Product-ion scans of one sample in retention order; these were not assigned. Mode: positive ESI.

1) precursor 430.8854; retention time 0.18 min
VS (above 50% of base peak): 320.8936; 318.8897. M (5-20%): 208.8806. W (below 5%): 210.8962.

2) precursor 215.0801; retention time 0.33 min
VS (above 50% of base peak): 197.1966. S (20-50%): 127.1292. M (5-20%): 187.1380; 173.0808; 171.0214; 170.1709; 158.9417; 157.9702; 155.2030; 147.0876; 145.1108; 141.1324; 123.0196. W (below 5%): 128.1440.

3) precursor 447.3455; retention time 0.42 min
VS (above 50% of base peak): 289.0141; 141.1003. S (20-50%): 431.1497; 307.0942. M (5-20%): 430.0987; 429.0352; 386.9184; 362.7599; 362.1030; 148.9549; 99.1207; 85.0566.

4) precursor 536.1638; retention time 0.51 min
VS (above 50% of base peak): 299.0611; 281.0504; 149.0446. S (20-50%): 415.0356; 344.9752. M (5-20%): 359.0279; 341.0172; 326.9644; 223.0630; 221.0842; 167.0551.

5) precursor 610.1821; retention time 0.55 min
VS (above 50% of base peak): 355.0690. S (20-50%): 285.0091; 221.0836. M (5-20%): 418.9929; 415.0355; 400.9831; 299.0615; 281.0504; 239.0942; 149.0445. W (below 5%): 266.9981.

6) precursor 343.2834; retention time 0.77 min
VS (above 50% of base peak): 324.8657; 231.0511. S (20-50%): 243.0748; 240.1813; 118.9811. M (5-20%): 326.1689; 298.9694; 282.8452; 280.1389; 269.8812; 258.8351; 203.0386; 163.0594; 101.0435.

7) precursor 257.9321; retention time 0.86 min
VS (above 50% of base peak): 241.0541. S (20-50%): 240.1449. M (5-20%): 239.1736; 222.2573; 215.1919; 198.2112; 133.1701; 123.0931. W (below 5%): 216.0778; 187.1490; 175.9960; 147.0524.

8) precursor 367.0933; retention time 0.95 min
VS (above 50% of base peak): 308.9531. S (20-50%): 340.0397. M (5-20%): 349.2149; 233.0847. W (below 5%): 331.2935; 117.1525.

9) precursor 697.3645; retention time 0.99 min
VS (above 50% of base peak): 680.4336; 599.6036; 323.3301. S (20-50%): 679.7822; 679.0416; 652.6343; 612.5798. M (5-20%): 681.4031; 635.5573; 634.3618; 582.7203; 512.2613; 389.9117; 305.2372.

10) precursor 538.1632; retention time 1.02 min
VS (above 50% of base peak): 521.1244. S (20-50%): 505.2449. M (5-20%): 520.0629; 283.0936; 281.0914. W (below 5%): 492.9977; 282.0617.

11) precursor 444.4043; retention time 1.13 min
VS (above 50% of base peak): 426.8711; 399.2239. S (20-50%): 425.9875; 390.3007; 386.7270. M (5-20%): 382.1474; 381.1342; 380.3283; 347.1160; 346.3452; 286.8036; 239.1194; 216.9765; 122.9765.

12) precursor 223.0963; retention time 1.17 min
VS (above 50% of base peak): 164.9574. M (5-20%): 196.9330; 182.9671; 182.9147; 182.8941; 128.9534; 106.9044. W (below 5%): 205.1575; 164.9238.

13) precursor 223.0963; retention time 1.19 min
VS (above 50% of base peak): 177.0137. S (20-50%): 205.1888. M (5-20%): 207.0284; 195.1096; 181.1996; 178.8777; 151.0993. W (below 5%): 163.1033; 149.0990.

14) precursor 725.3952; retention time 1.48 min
VS (above 50% of base peak): 627.6067; 351.4241. S (20-50%): 709.4366; 708.2072; 707.1465; 681.9159; 639.8312; 584.9597; 333.3510. M (5-20%): 716.5544; 679.7039; 662.6088; 579.6942; 540.5863.

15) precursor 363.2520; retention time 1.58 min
VS (above 50% of base peak): 247.0032. S (20-50%): 344.8940; 265.1284; 148.9817; 99.1217. W (below 5%): 345.9167.

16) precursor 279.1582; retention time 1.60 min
VS (above 50% of base peak): 204.9948. S (20-50%): 261.1818; 148.9876. M (5-20%): 167.1294.

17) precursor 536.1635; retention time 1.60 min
VS (above 50% of base peak): 415.0357; 299.0612; 281.0506; 149.0446. M (5-20%): 359.0285; 344.9753; 341.0169; 326.9645; 223.0629; 221.0837; 167.0552. W (below 5%): 239.0947; 147.0655.

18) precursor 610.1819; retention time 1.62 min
VS (above 50% of base peak): 355.0687; 285.0089; 221.0839. S (20-50%): 400.9838; 299.0612; 281.0504; 239.0944; 149.0444. M (5-20%): 418.9945; 344.9758; 268.9764; 266.9980; 225.0422; 167.0554.

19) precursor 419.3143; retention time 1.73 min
VS (above 50% of base peak): 293.2211; 275.0035; 127.0089. M (5-20%): 402.1812; 401.1025; 374.1205; 166.9571; 148.9841. W (below 5%): 375.9367.

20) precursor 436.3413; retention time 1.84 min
VS (above 50% of base peak): 98.9841. S (20-50%): 210.9499. M (5-20%): 397.4336; 390.9827; 384.9990; 347.8273; 212.9469; 211.9496; 165.0756; 141.8917; 128.9535; 123.8445; 107.0932; 106.8576.

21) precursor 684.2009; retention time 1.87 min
VS (above 50% of base peak): 359.0280; 355.0681; 341.0169. S (20-50%): 429.0877; 285.0090; 225.0420; 221.0840; 149.0445. M (5-20%): 418.9967; 400.9833; 299.0600; 281.0509; 239.0937; 213.0123.

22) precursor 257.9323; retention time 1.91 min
VS (above 50% of base peak): 241.0860. S (20-50%): 240.0716; 239.2034. M (5-20%): 223.1695; 217.0646; 216.1718; 214.0372; 201.2228; 197.9865; 177.0981; 167.0464; 157.1350; 141.1864; 111.0164.

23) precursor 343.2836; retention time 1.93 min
VS (above 50% of base peak): 231.1859. S (20-50%): 325.0200; 243.0724; 119.0738. M (5-20%): 326.2166; 302.9238; 297.2964; 284.9417; 282.9910; 240.2699; 163.2035; 101.1003. W (below 5%): 316.9408; 306.1078.

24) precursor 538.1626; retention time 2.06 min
VS (above 50% of base peak): 521.0360. S (20-50%): 505.1475. M (5-20%): 283.0912; 282.0840; 281.0452.

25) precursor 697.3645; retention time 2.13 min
VS (above 50% of base peak): 680.3018; 679.5203; 599.5034; 323.2694. S (20-50%): 659.4879; 652.7247; 634.7639; 633.6738; 612.5466; 340.1721. M (5-20%): 681.7828; 636.7328; 577.4938; 322.2545.

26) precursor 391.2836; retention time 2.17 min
VS (above 50% of base peak): 279.0621; 148.9514. S (20-50%): 260.9607; 113.0714. M (5-20%): 166.9353.

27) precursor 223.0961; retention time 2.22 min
VS (above 50% of base peak): 164.9572. M (5-20%): 196.9323; 182.9678; 106.9041. W (below 5%): 209.0104; 182.8942; 109.1003.

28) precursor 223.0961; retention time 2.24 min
VS (above 50% of base peak): 176.9873. S (20-50%): 205.0230. M (5-20%): 207.0109; 187.1431; 179.0416. W (below 5%): 149.1270.

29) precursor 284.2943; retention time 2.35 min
VS (above 50% of base peak): 267.2379; 266.2076; 239.1609. S (20-50%): 249.2097; 243.0169; 185.0423. M (5-20%): 252.2701; 248.2917; 241.9259; 240.2372; 224.0815; 199.0055; 196.2198; 172.1937.

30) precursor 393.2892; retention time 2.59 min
VS (above 50% of base peak): 384.6570; 375.0477. S (20-50%): 376.0970; 348.1471; 281.0769; 280.1375; 250.0781; 149.9880; 149.0352; 113.1120. M (5-20%): 335.2107; 313.1136; 168.0063; 150.9693.

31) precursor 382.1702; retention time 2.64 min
VS (above 50% of base peak): 310.1728. S (20-50%): 265.1482. M (5-20%): 365.1961; 364.3698; 337.1485; 308.8705. W (below 5%): 346.2066; 338.2180.

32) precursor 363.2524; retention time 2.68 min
VS (above 50% of base peak): 246.9621. S (20-50%): 265.1370; 99.0234. M (5-20%): 345.1269; 318.1940; 148.9156.

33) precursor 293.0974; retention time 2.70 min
VS (above 50% of base peak): 159.9789. S (20-50%): 275.1281. M (5-20%): 247.1161; 190.0877; 101.1247. W (below 5%): 276.1205; 249.0304.

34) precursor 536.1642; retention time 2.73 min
VS (above 50% of base peak): 299.0610; 281.0504; 149.0446. S (20-50%): 415.0354; 344.9755. M (5-20%): 359.0274; 341.0165; 326.9646; 239.0940; 223.0627; 221.0836; 167.0549; 147.0654. W (below 5%): 225.0422.

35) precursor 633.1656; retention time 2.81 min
VS (above 50% of base peak): 615.2812; 268.1451. S (20-50%): 621.0245; 588.3502; 570.3374; 497.0207; 349.3122; 293.1608. M (5-20%): 616.2962; 576.4250; 513.3492; 502.3355; 471.3508; 423.2771.

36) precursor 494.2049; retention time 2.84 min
VS (above 50% of base peak): 449.1756. S (20-50%): 485.5579; 477.3567; 476.3480. M (5-20%): 475.4942; 462.2023; 459.4436; 458.3238; 448.4973; 436.3620; 431.2212; 338.2107. W (below 5%): 488.9103; 433.8852.

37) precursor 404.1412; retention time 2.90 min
VS (above 50% of base peak): 387.2474; 386.2843; 359.0602; 341.2425. S (20-50%): 395.2513; 376.2292; 372.0334; 369.1546; 360.0658; 306.0167; 305.1370; 301.9821; 292.1169. M (5-20%): 268.0660.

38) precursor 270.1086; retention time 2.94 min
VS (above 50% of base peak): 270.1088; 136.0615. S (20-50%): 137.0651. M (5-20%): 138.0683.

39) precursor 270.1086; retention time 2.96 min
VS (above 50% of base peak): 136.9905; 135.9712. S (20-50%): 138.0302. M (5-20%): 252.1517.

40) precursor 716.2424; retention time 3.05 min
VS (above 50% of base peak): 699.5411; 698.3549; 268.0476. S (20-50%): 563.2095; 517.3793. M (5-20%): 697.6823; 671.8636; 626.5408; 617.6127; 575.4104; 574.4820; 505.3273; 411.3067; 385.2084.

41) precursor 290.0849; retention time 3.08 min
VS (above 50% of base peak): 273.0811. S (20-50%): 272.1090. M (5-20%): 271.2547; 255.2213; 245.2054; 242.1498; 228.1848; 227.1158; 169.2143; 158.0285; 107.0642; 106.0559. W (below 5%): 258.3041; 232.1056.

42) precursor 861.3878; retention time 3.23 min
VS (above 50% of base peak): 843.5750; 676.3837. S (20-50%): 844.5480; 773.8848; 613.6442. M (5-20%): 781.7136; 763.6346; 727.4003; 674.3701; 654.8267; 593.1992; 457.3047; 422.3733; 394.9994.

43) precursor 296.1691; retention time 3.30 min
VS (above 50% of base peak): 163.9978. S (20-50%): 160.9779. M (5-20%): 279.2367; 278.1643; 263.9834; 89.0120. W (below 5%): 235.2044.

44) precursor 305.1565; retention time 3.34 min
VS (above 50% of base peak): 288.1068; 287.1333. S (20-50%): 174.0607. M (5-20%): 263.2587; 259.2813; 249.1021; 247.1643; 239.0130; 231.1965; 223.1198. W (below 5%): 276.1619; 219.0056.

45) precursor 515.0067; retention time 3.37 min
VS (above 50% of base peak): 186.9951. S (20-50%): 268.9982; 104.9923.

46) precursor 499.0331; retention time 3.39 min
VS (above 50% of base peak): 417.0341. S (20-50%): 480.4084; 455.1048; 411.1490; 401.1524; 368.2961; 335.0521. M (5-20%): 481.2391; 461.2062; 449.4317; 446.0756; 397.0647; 327.1883; 251.1625.

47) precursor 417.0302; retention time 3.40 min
VS (above 50% of base peak): 186.9946; 128.9530; 104.9923. S (20-50%): 348.9259; 296.2355; 258.1510; 223.8072; 221.1093; 202.1080; 197.8182.

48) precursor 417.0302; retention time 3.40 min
VS (above 50% of base peak): 269.0002. S (20-50%): 399.1748; 373.0924; 372.3527; 371.2973; 335.0403. M (5-20%): 378.7869; 329.1545; 313.1365; 285.2675; 253.0446; 247.0529; 221.0904; 202.1562.

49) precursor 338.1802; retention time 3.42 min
VS (above 50% of base peak): 221.1111; 136.0615. S (20-50%): 196.8677; 176.0403; 164.9201. M (5-20%): 321.3095; 320.2303; 180.0262; 143.9651; 133.9771; 92.9720.

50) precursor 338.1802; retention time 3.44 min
VS (above 50% of base peak): 321.2144; 319.9610; 293.0490; 275.0948. M (5-20%): 305.9633; 303.2379; 294.2437; 267.3011; 239.0504; 233.0804; 221.0788; 159.0775; 135.9648; 101.1324.

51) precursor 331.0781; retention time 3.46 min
VS (above 50% of base peak): 313.0504; 255.0023; 252.9304. M (5-20%): 314.3272; 299.0545; 287.3431; 286.2580; 271.1572; 269.0383; 247.1716; 227.1118; 191.0076; 177.0074; 159.0704.

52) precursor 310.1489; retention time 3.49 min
VS (above 50% of base peak): 136.0615. S (20-50%): 213.1230; 164.9203. M (5-20%): 275.2726; 256.8571; 242.2795; 144.9273; 128.9531; 115.9954; 97.1013. W (below 5%): 297.2383.

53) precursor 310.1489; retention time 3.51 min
VS (above 50% of base peak): 293.2162. S (20-50%): 275.2680. M (5-20%): 279.9611; 265.1690; 264.2622; 247.1099; 233.1159; 226.1722; 220.1456; 193.1602; 184.1536; 159.0365; 152.1041; 139.0811.

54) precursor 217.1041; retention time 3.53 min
VS (above 50% of base peak): 199.1106; 173.1076; 172.1417. S (20-50%): 155.1162. M (5-20%): 200.1833; 189.0888; 171.0296; 157.0626; 132.9749; 130.0331; 114.1010; 111.1183. W (below 5%): 185.1819; 169.0253.

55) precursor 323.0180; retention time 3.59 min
VS (above 50% of base peak): 305.2524; 210.9659. S (20-50%): 294.2173; 287.2708. M (5-20%): 306.2293; 293.0903; 281.0326; 237.2531; 212.9193; 208.9601; 182.1094; 179.1257; 173.1147; 150.9731.

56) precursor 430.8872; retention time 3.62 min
VS (above 50% of base peak): 320.8676. S (20-50%): 318.8676. M (5-20%): 208.8831. W (below 5%): 210.9001.

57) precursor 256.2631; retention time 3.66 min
VS (above 50% of base peak): 239.0697; 238.1249. S (20-50%): 220.1582. M (5-20%): 237.0565; 227.0373; 223.9690; 211.0552; 210.1705; 203.1902; 196.1642; 186.2100; 181.1997; 153.0014; 149.0488.

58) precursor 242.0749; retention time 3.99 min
VS (above 50% of base peak): 224.0111. S (20-50%): 224.9822. M (5-20%): 223.0361; 206.9784; 197.0036.

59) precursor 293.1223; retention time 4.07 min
VS (above 50% of base peak): 275.0780. S (20-50%): 276.1136; 193.1182; 136.9899. M (5-20%): 258.0269; 257.1155; 250.0743; 249.1272; 248.1851; 247.1620; 240.1444; 207.1802; 202.0225; 187.1584.

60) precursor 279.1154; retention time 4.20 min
VS (above 50% of base peak): 261.0550. M (5-20%): 243.1561; 242.2742; 233.1375; 221.8863; 221.1248; 219.1863; 205.0270; 175.1104. W (below 5%): 261.9708; 237.1124; 181.0568; 145.0810.

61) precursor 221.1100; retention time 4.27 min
VS (above 50% of base peak): 203.2141. S (20-50%): 175.1602; 151.0061. M (5-20%): 204.1691; 202.2573; 185.1294; 177.1728; 173.0533; 159.1281; 125.1010; 114.9570. W (below 5%): 163.1864.

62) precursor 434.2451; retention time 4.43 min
VS (above 50% of base peak): 434.2465. M (5-20%): 416.2084; 399.1828; 398.1983; 249.0782. W (below 5%): 381.1720; 275.0941; 263.1204; 263.0949; 262.0863; 250.1178; 245.0835; 231.0683; 98.9842.

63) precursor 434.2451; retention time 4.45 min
VS (above 50% of base peak): 416.2531. S (20-50%): 398.1933; 263.0393. M (5-20%): 245.0612.

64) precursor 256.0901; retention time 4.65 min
VS (above 50% of base peak): 238.0614. S (20-50%): 237.0751. M (5-20%): 239.0966; 225.0110; 220.1399; 211.0423; 207.0062; 197.1231.

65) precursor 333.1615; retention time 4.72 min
VS (above 50% of base peak): 333.1569; 315.2300; 221.1663. S (20-50%): 254.9836. M (5-20%): 316.1477; 305.2094; 297.2297; 287.2935; 275.1736; 257.1274; 208.1364; 194.1352; 171.0882; 137.1317.

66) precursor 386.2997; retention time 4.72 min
VS (above 50% of base peak): 350.2291. M (5-20%): 369.1753; 348.2094; 344.7743; 340.1435; 333.1854; 329.0610; 291.0331; 238.0616; 202.0387; 154.8651; 138.1277; 109.0628; 97.0659.

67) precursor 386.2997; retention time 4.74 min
VS (above 50% of base peak): 368.2083; 350.2082. S (20-50%): 369.2229; 348.1534; 341.2503; 328.1708; 323.1897. M (5-20%): 377.1164; 358.2981; 340.2101; 310.1843; 268.1268; 213.1451; 194.8492.

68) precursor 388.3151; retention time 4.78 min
VS (above 50% of base peak): 233.0838. S (20-50%): 352.2454. M (5-20%): 368.0622; 363.1143; 350.2276; 301.1542; 260.2813; 246.0727; 221.1099; 207.1105; 205.0766; 204.0566; 185.1646; 137.9327.

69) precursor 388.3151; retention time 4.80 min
VS (above 50% of base peak): 371.2411; 370.2367; 330.2273. S (20-50%): 352.2259; 350.2716; 343.2440; 233.1175. M (5-20%): 372.3050; 356.2303; 325.3101; 273.1865; 267.1342; 249.0838; 221.1999.

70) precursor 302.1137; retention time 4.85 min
VS (above 50% of base peak): 302.1175. S (20-50%): 246.9374; 221.1117; 144.9077; 95.0114; 92.9297.

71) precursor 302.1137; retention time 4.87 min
VS (above 50% of base peak): 285.1281; 284.2315; 257.1411. S (20-50%): 230.1463; 185.1633; 175.1005. M (5-20%): 270.1757; 267.1481; 258.1407; 242.0050; 199.1649; 195.1662; 177.1649; 98.0827.

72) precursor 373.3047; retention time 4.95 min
VS (above 50% of base peak): 356.1058; 355.1768; 328.2564; 310.1829; 290.0243; 232.9465. S (20-50%): 292.2272. M (5-20%): 325.1673; 315.1783; 227.1818; 224.0882; 210.2150; 187.1097; 171.1507.

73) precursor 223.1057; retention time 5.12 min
VS (above 50% of base peak): 205.0018. S (20-50%): 206.1314; 177.0589. M (5-20%): 207.1338; 178.9341; 162.9691. W (below 5%): 195.1440; 167.0850; 153.0357; 149.1122.

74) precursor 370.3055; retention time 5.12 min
VS (above 50% of base peak): 328.0802; 224.0834; 209.1540. S (20-50%): 352.1798; 305.2081; 242.0952; 223.0815; 207.0576; 128.9531. M (5-20%): 346.7646; 343.1945; 258.7729; 205.1549.

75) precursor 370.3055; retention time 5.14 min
VS (above 50% of base peak): 352.1570. S (20-50%): 353.1584; 335.2021; 325.2404. M (5-20%): 338.2624; 328.0707; 324.2902; 312.2007; 311.1940; 310.1319; 307.2814; 284.9360; 241.0444; 194.1365.

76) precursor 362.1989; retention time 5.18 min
VS (above 50% of base peak): 345.1359; 279.0622. M (5-20%): 344.2741; 206.1190; 159.2070; 157.1601. W (below 5%): 223.1377; 209.1292.

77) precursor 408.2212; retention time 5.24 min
VS (above 50% of base peak): 390.1733. S (20-50%): 391.1795. M (5-20%): 389.1923; 267.2275. W (below 5%): 325.1629.

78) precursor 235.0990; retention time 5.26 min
VS (above 50% of base peak): 205.9506. S (20-50%): 218.1064; 217.1234; 151.9930; 96.0648. M (5-20%): 208.2004; 204.0292; 199.0910; 189.1157; 170.0116; 142.0602; 139.9968; 125.0519.

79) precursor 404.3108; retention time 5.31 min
VS (above 50% of base peak): 386.2050. S (20-50%): 276.2070; 247.0132. M (5-20%): 387.2985; 360.2772; 359.2305; 341.1293; 294.2052; 228.1959; 185.0774. W (below 5%): 233.0477; 212.1434.

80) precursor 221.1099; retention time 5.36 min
VS (above 50% of base peak): 203.1743. S (20-50%): 193.0241; 177.0896; 175.0953; 161.1423. M (5-20%): 186.0749; 185.1775; 174.0383; 163.1328; 93.1214. W (below 5%): 159.1508; 135.1528; 81.0673.

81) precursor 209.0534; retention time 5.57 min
VS (above 50% of base peak): 181.0198. S (20-50%): 126.9371. M (5-20%): 191.0316; 180.1593; 167.0378; 165.0261.

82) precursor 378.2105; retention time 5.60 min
VS (above 50% of base peak): 361.1542; 295.0735. S (20-50%): 360.1695; 251.0854. M (5-20%): 294.1540; 249.0804; 208.0009; 173.1030; 171.1096. W (below 5%): 170.0478.

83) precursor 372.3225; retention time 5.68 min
VS (above 50% of base peak): 354.1642; 327.0942; 260.0967. S (20-50%): 356.1353; 355.2344; 309.1109; 296.2509; 259.0712. M (5-20%): 314.0605; 308.1613; 295.2939; 242.0578; 147.0991; 128.9931.

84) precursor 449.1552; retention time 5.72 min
VS (above 50% of base peak): 393.0854; 233.0827. S (20-50%): 414.2248; 383.4305; 345.9905; 337.0255; 331.8903; 302.8875; 249.1142; 234.0905; 232.9320; 158.0918; 155.1769.

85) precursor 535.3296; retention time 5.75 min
VS (above 50% of base peak): 224.0831; 207.0568. S (20-50%): 226.0798; 213.1379. M (5-20%): 341.0406; 334.2341; 224.1242; 209.0538; 179.0619; 128.9536; 125.0148. W (below 5%): 403.2529; 401.2950; 313.0385.

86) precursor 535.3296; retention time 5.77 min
VS (above 50% of base peak): 224.0006. S (20-50%): 312.2475; 294.1873. M (5-20%): 517.2804; 310.2760; 292.1478; 225.9998; 206.9795. W (below 5%): 224.9599.

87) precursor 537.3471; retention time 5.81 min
VS (above 50% of base peak): 223.9807. S (20-50%): 520.1048; 296.1495; 225.9821. M (5-20%): 519.2542; 504.0477; 312.1495; 294.1668; 281.9548; 281.0193; 206.9788. W (below 5%): 314.2398; 278.2076; 209.0462.

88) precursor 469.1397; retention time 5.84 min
VS (above 50% of base peak): 277.1093; 246.0659; 102.0913. S (20-50%): 334.2349; 259.0996; 247.0996; 168.1379. M (5-20%): 347.8220; 336.2493; 261.1155; 224.0811; 221.1100; 194.8204; 128.9534.

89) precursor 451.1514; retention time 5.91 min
VS (above 50% of base peak): 433.2110. M (5-20%): 434.2444; 432.2610; 419.3087; 395.0241; 393.1029; 331.3581; 265.0761. W (below 5%): 416.2678.

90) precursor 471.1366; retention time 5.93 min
VS (above 50% of base peak): 425.2597; 248.0496; 245.9847; 224.0222. S (20-50%): 453.2276; 426.3465. M (5-20%): 462.8456; 454.1577; 452.3261. W (below 5%): 413.2549; 249.1642; 247.0180.

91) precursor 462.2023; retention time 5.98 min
VS (above 50% of base peak): 128.9533. S (20-50%): 444.2417; 404.1883; 374.2000; 359.0321; 233.0845; 226.0719; 220.0889; 179.0559; 106.8517. M (5-20%): 401.3145; 397.3551; 225.8146; 204.0577.

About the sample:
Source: Mus musculus
Mass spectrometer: LTQ Orbitrap Velos
Material: brain cortex
Method: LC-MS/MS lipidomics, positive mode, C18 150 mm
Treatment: mock (PBS)
Time: 4 days
Strain: C57BL/6J
Extract: MPLEx chloroform/methanol, lipid phase
Title: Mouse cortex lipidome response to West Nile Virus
